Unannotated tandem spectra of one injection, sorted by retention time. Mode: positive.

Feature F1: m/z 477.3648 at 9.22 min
307.110:39 475.321:94 475.818:36 477.364:999

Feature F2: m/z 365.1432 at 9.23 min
90.978:235 158.967:175 226.955:60 243.108:56 300.894:47 365.143:999

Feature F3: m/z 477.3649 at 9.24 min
240.925:42 337.109:26 362.205:44 475.315:37 475.817:46 477.364:999

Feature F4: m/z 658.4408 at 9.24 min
90.976:21 158.970:22 226.954:34 305.161:23 500.810:21 627.460:20 655.471:129 655.963:61 656.444:59 658.441:999

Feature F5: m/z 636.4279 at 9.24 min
90.977:24 158.967:135 226.956:226 333.209:31 337.114:55 365.153:20 478.366:21 632.949:21 633.452:158 633.952:37 634.439:102 636.427:999

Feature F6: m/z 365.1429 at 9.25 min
90.978:473 158.966:268 226.953:77 243.104:54 300.890:58 365.143:999

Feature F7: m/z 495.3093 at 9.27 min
90.979:55 158.967:87 226.956:58 492.393:29 492.672:37 493.339:105 493.673:48 495.309:999

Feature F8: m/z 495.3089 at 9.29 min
90.979:28 158.967:102 226.955:68 400.853:24 492.387:29 492.667:17 493.338:50 493.672:40 495.310:999

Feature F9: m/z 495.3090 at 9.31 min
90.978:84 158.967:144 226.955:83 400.848:42 492.668:60 492.998:52 493.682:37 495.310:999

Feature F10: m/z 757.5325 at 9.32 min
117.093:9 175.133:6 186.125:7 233.176:6 389.259:7 445.242:9 447.304:9 563.390:8 621.431:6 679.475:5 727.505:33 728.008:35 728.507:29 729.012:26 753.503:5 754.004:16 754.515:63 755.014:8 755.461:11 755.537:41 756.015:15 757.534:999

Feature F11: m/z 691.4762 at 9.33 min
90.978:27 101.061:39 216.930:23 226.954:96 337.101:30 655.970:24 658.440:24 687.961:71 688.460:88 688.963:41 689.399:28 689.477:173 689.532:199 691.477:999

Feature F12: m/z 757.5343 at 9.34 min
117.094:7 175.133:5 389.257:6 447.304:8 505.344:7 563.390:6 679.472:7 727.508:12 728.003:9 728.507:8 754.008:13 754.520:36 755.526:23 755.574:17 757.536:999

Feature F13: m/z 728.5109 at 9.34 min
115.075:9 117.093:7 156.104:7 186.128:7 337.111:11 503.325:8 568.503:32 569.507:7 570.483:23 571.479:6 621.432:11 663.482:6 691.475:8 724.999:7 725.418:10 725.526:25 725.990:7 726.401:7 726.498:74 726.874:10 726.997:63 728.512:999

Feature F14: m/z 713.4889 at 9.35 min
115.078:10 211.100:9 261.174:6 445.285:5 447.294:7 466.868:8 563.383:6 623.470:12 624.471:6 677.976:9 679.470:7 690.491:39 690.985:31 691.483:6 709.491:10 709.981:22 710.473:27 710.949:7 711.533:21 713.490:999

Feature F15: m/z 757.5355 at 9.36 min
117.095:6 389.259:6 447.301:9 505.345:7 563.387:6 754.517:10 755.529:6 757.535:999

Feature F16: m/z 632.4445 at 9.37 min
90.978:22 157.127:12 158.968:53 226.955:165 322.871:13 333.211:21 362.932:16 365.147:11 477.361:19 564.439:59 565.430:17 611.425:12 629.443:27 629.508:72 629.919:12 630.437:47 630.507:29 630.936:22 632.442:999

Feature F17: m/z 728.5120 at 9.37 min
156.102:13 337.115:15 505.346:14 550.491:28 563.387:13 568.500:52 569.511:30 570.486:16 724.997:14 725.428:23 725.541:34 725.572:40 725.994:14 726.502:168 726.997:61 728.514:999

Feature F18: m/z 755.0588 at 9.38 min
115.077:232 117.092:660 157.123:248 175.136:716 186.128:268 215.151:258 233.178:373 331.219:361 371.249:209 389.256:799 447.302:796 448.307:228 505.346:791 563.391:663 621.430:647 679.476:751 680.472:342 737.516:469 738.524:228 751.536:581 752.532:556 753.502:999

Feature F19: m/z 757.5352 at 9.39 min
117.093:5 389.259:6 447.300:9 505.342:7 563.386:6 757.535:999

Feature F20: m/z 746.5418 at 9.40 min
115.077:229 117.094:965 157.106:300 157.126:249 175.136:650 186.128:426 233.178:344 313.203:456 331.215:278 389.259:777 390.262:230 447.303:999 448.304:248 505.345:743 506.346:236 563.389:648 564.390:253 621.431:576 679.476:462 713.993:222 737.518:304 743.519:231

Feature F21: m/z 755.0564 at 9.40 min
117.093:736 157.107:400 175.136:581 186.128:570 215.148:199 233.180:360 313.204:231 331.214:268 389.257:726 447.302:869 505.344:999 506.351:289 563.387:845 621.431:752 622.434:224 679.474:614 680.470:250 737.515:474 738.515:218 751.535:518 752.536:388 753.504:562

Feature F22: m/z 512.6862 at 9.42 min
85.103:41 191.113:46 448.295:47 451.355:42 509.876:76 510.371:51 510.855:42 512.687:999

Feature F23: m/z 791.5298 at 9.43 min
756.530:78 757.031:46 757.535:999 758.037:796 758.539:404 759.039:159 789.593:39

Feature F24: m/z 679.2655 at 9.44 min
337.112:515 338.116:113 365.143:999 366.145:233 676.460:45 676.972:40 677.476:475

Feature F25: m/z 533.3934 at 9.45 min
513.023:13 530.384:17 531.397:392 533.392:999

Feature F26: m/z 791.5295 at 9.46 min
365.143:31 756.527:158 757.024:112 757.535:999 758.037:840 758.536:402 759.039:163 759.541:40 789.568:36

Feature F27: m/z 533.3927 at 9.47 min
531.397:856 533.391:999

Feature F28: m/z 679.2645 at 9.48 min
337.110:467 338.113:100 365.144:999 366.146:222 367.148:48 676.456:55 677.476:254

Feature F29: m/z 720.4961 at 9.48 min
101.062:27 158.969:18 337.111:17 348.898:19 420.863:16 437.220:29 490.824:31 533.389:26 558.805:28 580.760:16 684.986:19 717.444:50 717.504:110 717.564:130 718.453:16 718.497:54 718.561:75 718.973:21 720.498:999

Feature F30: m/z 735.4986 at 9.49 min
87.047:53 99.082:40 108.088:35 117.093:37 158.968:57 216.928:33 226.951:32 233.177:29 690.479:37 731.481:25 731.990:87 732.496:115 733.004:26 733.499:146 733.587:66 735.503:999

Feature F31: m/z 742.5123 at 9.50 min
99.082:16 115.078:51 117.092:25 175.135:18 233.178:25 331.210:21 387.242:32 389.260:28 445.285:27 447.300:38 503.327:21 505.341:29 563.386:36 621.431:19 679.466:23 719.508:22 720.019:19 737.513:18 739.582:47 740.508:25 740.573:26 742.511:999

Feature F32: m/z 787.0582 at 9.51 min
186.130:7 260.241:17 328.327:8 447.304:9 756.526:86 757.021:64 757.534:181 758.038:120 758.532:40 783.608:21 784.536:11 784.608:17 785.549:40 787.058:999

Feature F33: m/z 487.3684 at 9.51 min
80.949:33 90.979:38 129.988:26 158.968:65 216.923:44 222.909:30 226.953:34 240.919:43 485.353:66 487.370:999

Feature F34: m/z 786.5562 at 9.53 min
117.094:5 260.244:6 389.259:11 447.299:9 505.346:7 563.388:5 621.432:6 679.474:6 756.532:16 757.025:16 757.532:33 758.038:16 783.608:14 784.611:9 786.556:999

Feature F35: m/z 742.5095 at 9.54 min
87.044:8 115.075:7 186.127:7 203.131:6 226.956:9 387.241:6 389.254:5 445.287:6 447.300:5 505.346:6 563.387:9 719.501:20 720.011:14 720.510:11 721.008:6 737.515:7 738.544:5 739.570:25 740.483:7 740.518:12 740.591:17 742.510:999

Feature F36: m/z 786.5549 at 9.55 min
117.092:6 389.259:6 447.300:7 505.341:7 563.383:6 786.556:999

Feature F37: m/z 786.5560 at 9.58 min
117.093:5 175.136:6 389.259:7 447.300:7 505.342:6 563.389:6 621.427:5 786.556:999

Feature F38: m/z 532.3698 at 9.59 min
158.967:37 371.253:12 529.325:18 529.378:27 530.288:13 530.377:26 532.369:999

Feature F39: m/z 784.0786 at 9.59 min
115.078:203 117.093:633 157.108:452 175.137:492 186.128:500 215.150:334 233.180:238 331.217:335 389.257:688 390.261:221 447.299:999 448.303:203 505.342:721 506.350:350 563.388:704 564.391:271 621.428:717 622.439:224 679.473:565 680.473:278 737.514:599 738.521:229

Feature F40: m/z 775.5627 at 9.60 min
115.078:237 117.093:858 157.106:342 157.123:271 175.136:534 186.127:398 233.178:394 313.205:329 331.216:310 371.246:207 389.258:999 447.301:975 448.304:274 505.344:873 506.349:310 563.387:646 621.429:675 622.440:240 679.475:545 680.479:275 737.519:453 743.015:277

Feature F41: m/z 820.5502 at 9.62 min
785.547:65 786.047:47 786.556:999 787.058:834 787.558:433 788.061:190 788.567:39

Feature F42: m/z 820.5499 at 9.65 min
785.547:109 786.054:80 786.557:999 787.058:840 787.560:460 788.061:174 788.565:43

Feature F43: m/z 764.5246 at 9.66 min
87.048:38 99.084:21 108.087:33 115.079:33 117.093:52 137.108:18 158.967:24 175.136:29 216.925:39 218.924:22 226.956:78 505.354:18 690.488:21 719.519:20 720.487:20 761.573:39 762.540:46 764.524:999

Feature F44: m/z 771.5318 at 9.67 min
115.078:36 117.093:118 157.108:45 157.124:41 175.136:71 226.955:129 331.215:46 371.245:35 387.242:39 389.257:115 445.283:43 447.301:132 505.344:110 561.375:35 563.387:82 621.429:81 679.475:79 737.516:74 769.443:143 769.532:37 769.948:135 771.532:999

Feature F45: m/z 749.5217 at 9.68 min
101.060:26 216.926:30 226.957:52 270.981:24 746.461:43 746.557:26 746.981:38 747.048:27 747.432:407 747.514:103 747.933:286 748.019:56 749.518:999

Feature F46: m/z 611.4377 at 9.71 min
226.953:42 337.110:60 423.365:29 608.400:45 608.474:48 609.067:34 609.396:43 609.446:36 609.934:41 611.436:999

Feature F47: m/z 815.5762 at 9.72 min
117.094:6 186.127:6 226.958:6 331.215:6 389.263:8 447.304:7 505.341:7 563.390:9 621.426:8 679.470:8 785.550:25 786.051:23 786.556:95 787.058:58 787.565:16 813.471:19 813.561:10 813.628:5 813.974:17 815.579:999

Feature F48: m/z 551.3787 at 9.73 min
158.968:56 226.955:29 240.923:43 265.150:48 322.876:32 548.397:48 549.366:41 549.406:59 551.381:999

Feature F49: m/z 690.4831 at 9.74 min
90.980:18 158.966:22 184.893:18 216.926:65 226.954:93 352.905:23 659.389:21 687.474:42 687.548:63 688.492:30 690.485:999

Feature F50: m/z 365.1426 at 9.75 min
90.979:795 158.966:343 184.892:123 226.955:123 243.104:67 300.888:80 365.143:999

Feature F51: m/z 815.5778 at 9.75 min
117.094:5 389.257:6 447.301:7 505.343:6 563.390:6 621.426:6 737.517:5 786.554:13 787.057:6 813.471:6 813.974:7 815.578:999

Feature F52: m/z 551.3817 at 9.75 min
158.967:9 226.956:10 240.924:9 265.148:15 505.345:10 532.027:10 548.388:18 549.412:19 551.382:999

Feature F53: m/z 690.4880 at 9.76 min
158.966:33 216.927:40 218.927:15 226.955:69 337.104:16 352.905:28 668.737:15 687.490:35 687.552:41 688.468:15 688.555:26 690.486:999

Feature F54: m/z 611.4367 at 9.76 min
135.009:41 158.965:55 226.950:63 337.106:34 609.410:41 609.461:42 609.936:35 611.436:999

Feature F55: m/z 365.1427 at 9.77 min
90.979:659 91.981:38 158.966:368 184.892:42 226.956:212 300.889:60 365.142:999

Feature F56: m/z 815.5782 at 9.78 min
175.137:5 447.301:7 505.346:7 563.387:6 621.431:6 679.474:5 815.578:999

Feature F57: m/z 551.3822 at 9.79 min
389.261:7 549.386:8 549.425:8 551.382:999

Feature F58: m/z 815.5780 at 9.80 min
389.258:5 447.301:6 505.344:6 563.387:6 621.431:5 679.472:6 815.578:999

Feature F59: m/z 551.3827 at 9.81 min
313.207:5 389.259:5 447.295:5 505.348:7 549.415:8 551.382:999

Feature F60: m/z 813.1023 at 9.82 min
117.093:736 157.105:465 157.125:305 175.137:509 186.127:459 233.178:294 313.206:217 331.218:304 389.259:810 447.301:734 448.307:216 505.344:999 506.350:331 563.386:802 564.389:330 621.433:758 622.433:252 679.474:733 680.479:246 737.515:684 738.522:353 795.558:446

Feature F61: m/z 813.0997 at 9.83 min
99.083:233 117.094:594 157.107:329 157.124:293 175.136:512 186.127:458 233.177:262 389.258:709 447.300:999 448.306:226 505.343:876 506.349:242 563.387:970 564.392:276 621.431:829 622.433:319 679.473:640 680.475:291 737.518:758 738.518:273 795.558:449 796.566:215

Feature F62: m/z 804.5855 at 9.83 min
115.077:247 117.093:519 157.125:256 175.137:461 186.127:330 233.179:242 331.216:221 389.258:699 447.300:719 505.343:645 506.347:239 563.385:510 564.390:242 621.428:482 622.434:225 679.473:487 737.513:415 795.559:254 800.549:236 801.056:999 801.559:645 802.056:259

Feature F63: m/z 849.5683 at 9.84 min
814.568:80 815.074:62 815.578:999 816.080:878 816.581:462 817.082:202 817.586:51

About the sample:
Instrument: impact
Method: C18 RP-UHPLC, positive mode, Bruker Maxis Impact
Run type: blank
Data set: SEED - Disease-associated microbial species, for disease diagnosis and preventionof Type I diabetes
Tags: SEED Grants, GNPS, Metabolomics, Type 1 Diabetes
